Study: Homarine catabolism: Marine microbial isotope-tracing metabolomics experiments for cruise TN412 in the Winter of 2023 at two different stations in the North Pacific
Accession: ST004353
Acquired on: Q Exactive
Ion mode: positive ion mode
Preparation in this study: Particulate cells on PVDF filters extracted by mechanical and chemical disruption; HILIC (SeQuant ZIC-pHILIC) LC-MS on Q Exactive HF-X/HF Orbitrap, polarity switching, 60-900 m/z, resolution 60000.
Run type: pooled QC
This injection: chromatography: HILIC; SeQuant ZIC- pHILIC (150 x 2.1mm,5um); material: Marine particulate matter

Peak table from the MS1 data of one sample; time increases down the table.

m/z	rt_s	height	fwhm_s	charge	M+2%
190.032	109	4.3e4	7	-	-
274.201	109	4.1e4	22	-	-
109.065	109	3.7e4	42	-	-
164.921	109	3.2e4	24	-	-
108.081	109	3.1e4	31	-	-
396.802	109	3.0e4	8	-	-
93.070	110	2.3e5	326	-	-
112.421	110	4.8e4	16	-	-
218.212	111	2.9e5	20	1	-
117.055	111	1.5e5	10	-	-
308.170	111	1.1e5	7	-	-
312.202	111	7.2e4	7	-	-
212.074	111	6.3e4	12	-	-
291.144	111	5.5e4	10	-	-
295.190	111	3.4e4	12	-	-
252.025	111	3.3e4	12	-	-
243.207	111	3.2e4	24	-	-
125.090	111	3.1e4	24	-	-
355.935	111	3.0e4	10	-	-
135.117	111	2.9e4	17	-	-
327.201	112	9.5e4	11	-	-
62.061	112	8.2e4	73	-	-
314.196	112	7.4e4	12	-	-
295.157	112	5.0e4	8	-	-
422.238	112	4.9e4	9	-	-
262.238	112	4.8e4	17	-	-
158.118	112	4.5e4	30	-	-
160.097	112	4.4e4	6	-	-
291.120	112	4.2e4	12	-	-
215.176	113	4.6e4	11	-	-
153.091	113	4.5e4	57	-	-
289.126	113	3.5e4	4	-	-
294.155	113	3.2e4	10	-	-
158.081	113	3.0e4	17	-	-
113.110	114	2.1e5	90	-	-
394.207	114	7.2e4	10	-	-
112.421	114	5.8e4	6	-	-
532.296	114	5.1e4	15	-	-
257.153	114	4.1e4	29	-	-
153.139	114	4.0e4	98	-	-
279.159	114	3.9e4	12	-	-
524.234	114	3.8e4	11	-	-
122.007	114	3.4e4	16	-	-
157.123	114	2.9e4	13	-	-
112.050	115	3.8e4	11	-	-
342.107	115	3.5e4	7	-	-
255.123	115	3.0e4	11	-	-
283.175	115	3.1e5	9	1	-
223.118	115	6.9e4	7	-	-
248.222	115	4.2e4	18	-	-
482.260	115	3.3e4	17	-	-
74.061	116	2.1e5	60	-	-
106.905	116	2.0e5	7	-	-
108.905	116	1.6e5	6	-	-
358.885	116	1.2e5	5	-	-
442.970	116	1.1e5	5	-	-
444.969	116	8.4e4	6	-	-
269.138	116	4.7e4	17	-	-
279.170	116	3.2e4	6	-	-
229.191	116	3.0e4	9	-	-
200.128	116	2.9e4	13	-	-
356.885	117	1.3e5	7	-	-
143.107	117	9.2e4	8	-	-
154.086	117	6.0e4	9	-	-
323.866	117	5.3e4	5	-	-
401.943	117	5.2e4	6	-	-
125.096	117	5.0e4	16	-	-
403.942	117	4.3e4	5	-	-
454.228	117	4.2e4	13	-	-
326.181	117	4.0e4	10	-	-
380.158	117	3.4e4	5	-	-
81.071	117	3.3e4	15	-	-
304.248	118	7.6e4	20	-	-
251.131	118	7.2e4	7	-	-
245.186	118	6.9e4	14	-	-
271.238	118	6.6e4	14	-	-
209.138	118	4.6e4	7	-	-
313.143	118	3.9e4	52	-	-
169.086	118	3.3e4	16	-	-
310.311	118	3.1e4	22	-	-
123.056	118	3.1e4	5	-	-
112.087	119	1.7e5	13	3	-
136.087	119	6.3e4	9	-	-
152.082	119	4.6e4	8	-	-
174.149	119	4.3e4	11	-	-
195.088	119	3.7e4	17	-	-
126.066	119	3.5e4	12	-	-
139.098	119	3.4e4	20	-	-
108.056	119	3.4e4	12	-	-
167.107	120	1.1e5	15	-	-
185.117	120	7.1e4	12	-	-
440.213	120	4.3e4	14	-	-
226.937	120	3.3e4	14	-	-
246.206	121	2.0e5	15	1	-
180.102	121	1.2e5	9	-	-
266.173	121	9.2e4	9	-	-
128.107	121	9.1e4	232	-	-
208.170	121	7.4e4	10	-	-
252.991	121	6.1e4	5	-	-
181.159	121	5.0e4	12	-	-
140.071	121	3.6e4	10	-	-
376.196	121	3.4e4	12	-	-
166.086	121	3.2e4	16	-	-
209.154	121	2.8e4	11	-	-
180.175	122	1.5e5	7	-	-
163.148	122	5.4e4	6	-	-
302.244	122	4.0e4	4	-	-
260.186	122	3.4e4	8	-	-
198.112	122	2.8e4	10	-	-
343.296	123	8.9e4	19	-	-
132.102	123	5.7e4	7	-	-
348.165	123	5.2e4	14	-	-
178.086	123	4.0e4	7	-	-
197.117	123	3.6e4	25	-	-
262.165	123	2.9e4	7	-	-
117.091	124	2.3e5	7	-	-
106.066	124	3.9e4	86	-	-
185.092	124	3.6e4	7	-	-
453.344	125	1.7e5	20	-	-
112.087	125	1.2e5	6	-	-
157.084	125	8.5e4	5	-	-
566.427	125	8.2e4	21	-	-
117.102	125	6.4e4	15	-	-
96.081	126	1.3e5	15	-	-
95.025	126	9.9e4	86	-	-
271.118	126	5.6e4	7	-	-
160.133	126	5.2e4	9	-	-
334.186	126	4.1e4	7	-	-
321.154	126	4.0e4	16	-	-
333.206	126	3.5e4	43	-	-
340.259	127	2.7e5	15	-	-
151.087	127	9.6e4	7	-	-
364.071	127	6.1e4	5	-	-
492.324	127	4.8e4	13	-	-
442.228	127	4.3e4	11	-	-
596.291	127	4.1e4	17	-	-
366.176	127	4.0e4	6	-	-
112.200	127	3.3e4	93	-	-
112.050	127	3.2e4	9	-	-
130.086	127	2.2e5	6	-	-
266.160	127	1.7e5	8	-	-
176.128	127	4.3e4	10	-	-
102.128	127	3.7e4	8	-	-
290.160	127	3.6e4	24	-	-
115.089	127	3.1e4	5	-	-
151.097	128	2.3e5	6	-	-
97.077	128	2.0e5	7	-	-
174.113	128	1.7e5	8	-	-
107.071	128	1.1e5	8	-	-
124.076	128	6.9e4	18	-	-
156.102	128	5.9e4	13	-	-
454.347	128	4.7e4	18	-	-
358.234	128	4.3e4	19	-	-
284.206	128	4.2e4	15	-	-
274.165	128	3.2e4	11	-	-
138.091	129	1.8e5	9	-	-
112.421	129	5.4e4	4	-	-
362.093	129	3.9e4	32	-	-
77.039	130	3.7e4	76	-	-
300.165	131	8.8e4	8	-	-
283.139	131	7.6e4	6	-	-
394.171	131	6.7e4	13	-	-
282.155	131	5.4e4	16	-	-
304.202	131	5.1e4	9	-	-
215.088	131	3.5e4	18	-	-
323.089	131	3.5e4	5	-	-
244.264	131	3.3e4	15	-	-
219.057	131	3.2e4	6	-	-
212.165	132	2.9e5	7	1	-
230.175	132	1.9e5	7	-	-
275.233	132	8.3e4	8	-	-
181.026	132	5.8e4	6	-	-
129.103	132	5.3e4	8	-	-
341.263	132	4.7e4	14	-	-
316.176	132	4.7e4	13	-	-
84.081	132	4.5e4	12	-	-
384.358	132	4.1e4	43	-	-
308.119	132	3.8e4	9	-	-
169.122	132	3.2e4	8	-	-
112.421	133	4.2e4	4	-	-
215.070	133	3.3e4	24	-	-
102.092	134	3.1e5	157	-	-
330.191	134	1.5e5	8	-	-
231.170	134	9.6e4	10	-	-
303.144	134	3.3e4	6	-	-
307.115	135	2.1e5	11	-	-
386.202	135	5.7e4	5	-	-
333.206	135	4.0e4	7	-	-
141.102	135	3.7e4	9	-	-
209.165	135	3.3e4	6	-	-
301.212	135	2.9e4	5	-	-
262.144	135	2.9e4	6	-	-
110.060	136	3.0e5	5	-	-
140.082	136	2.7e5	4	-	-
136.087	136	2.4e5	5	-	-
73.077	136	2.2e5	4	-	-
137.082	136	2.2e5	5	-	-
84.056	136	2.0e5	4	-	-
352.197	136	1.9e5	5	-	-
166.098	136	1.3e5	4	-	-
232.119	136	1.2e5	5	-	-
154.098	136	1.1e5	6	-	-
396.275	136	1.1e5	9	-	-
216.124	136	1.0e5	5	-	-
152.082	136	1.0e5	7	-	-
137.071	136	9.9e4	5	-	-
116.017	136	9.4e4	4	-	-
246.134	136	8.7e4	5	-	-
138.066	136	8.4e4	6	-	-
108.056	136	8.0e4	6	-	-
329.121	136	7.0e4	4	-	-
315.301	136	6.1e4	15	-	-
139.087	136	6.0e4	5	-	-
298.140	136	6.0e4	8	-	-
222.134	136	5.6e4	4	-	-
203.092	136	5.5e4	4	-	-
230.140	136	5.4e4	19	-	-
236.114	136	5.3e4	6	-	-
145.097	136	5.2e4	5	-	-
139.098	136	5.0e4	10	-	-
302.160	136	4.7e4	8	-	-
260.150	136	4.5e4	8	-	-
98.061	136	4.3e4	6	-	-
165.091	136	4.3e4	9	-	-
246.170	136	4.2e4	9	-	-
307.139	136	4.0e4	5	-	-
284.170	136	3.9e4	5	-	-
121.101	136	3.2e4	7	-	-
240.160	136	3.1e4	5	-	-
313.143	136	2.9e4	33	-	-
304.176	136	2.9e4	12	-	-
289.128	137	2.8e5	5	-	-
132.066	137	1.3e5	4	-	-
324.165	137	1.2e5	5	-	-
165.114	137	8.5e4	9	-	-
260.113	137	8.1e4	5	-	-
362.254	137	7.5e4	8	-	-
222.124	137	7.5e4	5	-	-
243.087	137	7.2e4	6	-	-
162.113	137	7.1e4	5	-	-
144.102	137	7.0e4	8	-	-
201.113	137	6.9e4	6	-	-
217.155	137	6.7e4	5	-	-
185.117	137	6.6e4	7	-	-
310.150	137	5.5e4	5	-	-
173.128	137	5.2e4	5	-	-
203.178	137	5.1e4	6	-	-
231.086	137	4.9e4	6	-	-
218.139	137	4.5e4	7	-	-
258.170	137	4.2e4	7	-	-
288.144	137	4.2e4	8	-	-
306.181	137	4.1e4	5	-	-
228.171	137	4.0e4	8	-	-
326.181	137	3.8e4	4	-	-
350.181	137	3.7e4	5	-	-
163.075	137	3.5e4	25	-	-
152.047	137	3.5e4	43	-	-
260.186	137	3.3e4	5	-	-
213.076	137	3.2e4	6	-	-
211.097	138	2.0e5	4	-	-
275.113	138	2.0e5	4	-	-
216.159	138	1.9e5	5	-	-
132.102	138	1.7e5	5	-	-
130.086	138	1.6e5	5	-	-
478.317	138	1.5e5	5	1	-
264.144	138	1.4e5	4	-	-
351.216	138	1.2e5	9	-	-
169.086	138	1.2e5	4	-	-
285.133	138	1.0e5	14	-	-
181.086	138	9.0e4	5	-	-
342.176	138	8.9e4	5	-	-
170.154	138	8.3e4	4	-	-
95.050	138	7.7e4	22	-	-
187.097	138	7.5e4	4	-	-
183.102	138	7.4e4	8	-	-
227.139	138	7.2e4	7	-	-
368.243	138	6.9e4	9	-	-
402.234	138	6.9e4	4	-	-
180.102	138	6.6e4	5	-	-
105.070	138	6.3e4	6	-	-
219.123	138	6.3e4	4	-	-
225.134	138	6.1e4	5	-	-
199.097	138	6.1e4	9	-	-
88.040	138	5.5e4	5	-	-
141.091	138	5.3e4	7	-	-
125.060	138	5.0e4	5	-	-
237.123	138	5.0e4	5	-	-
185.081	138	4.9e4	5	-	-
119.061	138	4.8e4	5	-	-
264.181	138	4.7e4	3	-	-
186.113	138	4.7e4	18	-	-
83.050	138	4.6e4	7	-	-
137.096	138	4.4e4	11	-	-
135.117	138	4.3e4	5	-	-
111.081	138	4.1e4	51	-	-
128.071	138	4.0e4	20	-	-
81.070	138	3.9e4	14	-	-
181.122	138	3.8e4	6	-	-
149.096	138	3.7e4	8	-	-
295.165	138	3.7e4	4	-	-
318.155	138	3.5e4	12	-	-
401.233	138	3.4e4	9	-	-
316.285	138	3.3e4	8	-	-
147.080	138	3.2e4	15	-	-
244.155	138	3.0e4	5	-	-
433.259	138	3.1e5	5	1	-
450.285	138	2.0e5	5	-	-
312.165	138	1.8e5	5	-	-
245.138	138	1.6e5	5	-	-
261.121	138	1.5e5	5	-	-
455.241	138	9.8e4	5	1	-
204.123	138	9.6e4	5	-	-
250.051	138	9.5e4	30	-	-
426.197	138	8.5e4	4	-	-
227.128	138	8.1e4	4	-	-
358.208	138	7.3e4	6	-	-
228.123	138	7.1e4	15	-	-
178.086	138	7.0e4	5	-	-
190.072	138	6.9e4	5	-	-
295.139	138	6.7e4	4	-	-
308.207	138	6.5e4	6	-	-
123.081	138	6.0e4	7	-	-
127.087	138	6.0e4	7	-	-
158.081	138	5.3e4	16	-	-
211.108	138	5.1e4	5	-	-
203.139	138	4.8e4	7	-	-
201.076	138	4.7e4	10	-	-
248.164	138	4.7e4	7	-	-
210.113	138	4.5e4	5	-	-
166.086	138	4.5e4	7	-	-
188.128	138	4.3e4	9	-	-
112.421	138	4.3e4	6	-	-
112.076	138	3.9e4	14	-	-
152.071	138	3.7e4	12	-	-
109.065	138	3.1e4	4	-	-
298.150	139	1.4e5	4	-	-
192.123	139	1.2e5	6	-	-
184.133	139	7.5e4	5	-	-
281.123	139	6.3e4	5	-	-
156.138	139	4.3e4	6	-	-
330.264	139	3.6e4	22	-	-
394.189	139	3.3e4	7	-	-
191.111	139	3.0e4	20	-	-
142.086	140	2.0e5	9	-	-
174.113	140	1.2e5	12	-	-
101.060	140	3.7e4	24	-	-
86.061	141	2.1e5	277	-	-
111.044	141	1.2e5	7	-	-
195.088	141	3.2e4	109	-	-
257.100	142	1.7e5	7	-	-
155.070	142	1.4e5	8	-	-
213.094	142	4.6e4	26	-	-
298.097	142	4.2e4	16	-	-
97.992	142	3.5e4	16	-	-
164.921	142	3.1e4	18	-	-
139.050	142	2.9e4	39	-	-
225.207	143	1.3e5	39	-	-
402.212	143	4.6e4	12	-	-
245.150	143	3.0e4	6	-	-
125.071	144	1.7e5	21	-	-
122.007	144	4.7e4	18	-	-
94.046	145	1.5e5	40	-	-
137.082	145	9.7e4	4	-	-
175.097	145	4.2e4	46	-	-
149.082	145	3.8e4	6	-	-
163.098	145	3.5e4	10	-	-
88.051	145	3.2e4	7	-	-
115.087	145	3.1e4	8	-	-
257.153	146	5.7e4	20	-	-
296.918	146	2.9e4	10	-	-
112.421	147	4.2e4	4	-	-
292.908	147	4.0e4	21	-	-
108.081	147	2.9e4	25	-	-
112.051	148	3.9e4	21	-	-
314.180	149	4.1e4	13	-	-
249.133	149	1.2e5	20	-	-
252.025	149	3.9e4	75	-	-
199.181	149	3.2e4	12	-	-
186.944	150	8.7e4	40	-	-
166.975	150	5.5e4	19	-	-
362.023	150	4.1e4	30	-	-
95.019	150	3.9e4	18	-	-
199.169	150	3.6e4	27	-	-
226.937	151	5.8e4	28	-	-
159.113	151	5.2e4	12	-	-
112.421	152	4.6e4	7	-	-
141.113	152	3.6e4	28	-	-
72.045	152	3.2e4	30	-	-
100.025	152	3.0e4	39	-	-
89.072	153	1.3e5	18	-	-
82.538	153	4.0e4	26	-	-
107.967	154	3.4e4	6	-	-
420.146	154	3.2e4	29	-	-
167.107	154	2.9e4	6	-	-
340.882	155	2.9e4	22	-	-
79.022	156	1.1e5	13	-	-
230.140	156	3.0e4	18	-	-
112.421	157	3.3e4	6	-	-
159.030	157	3.2e4	60	-	-
329.280	159	4.2e4	40	-	-
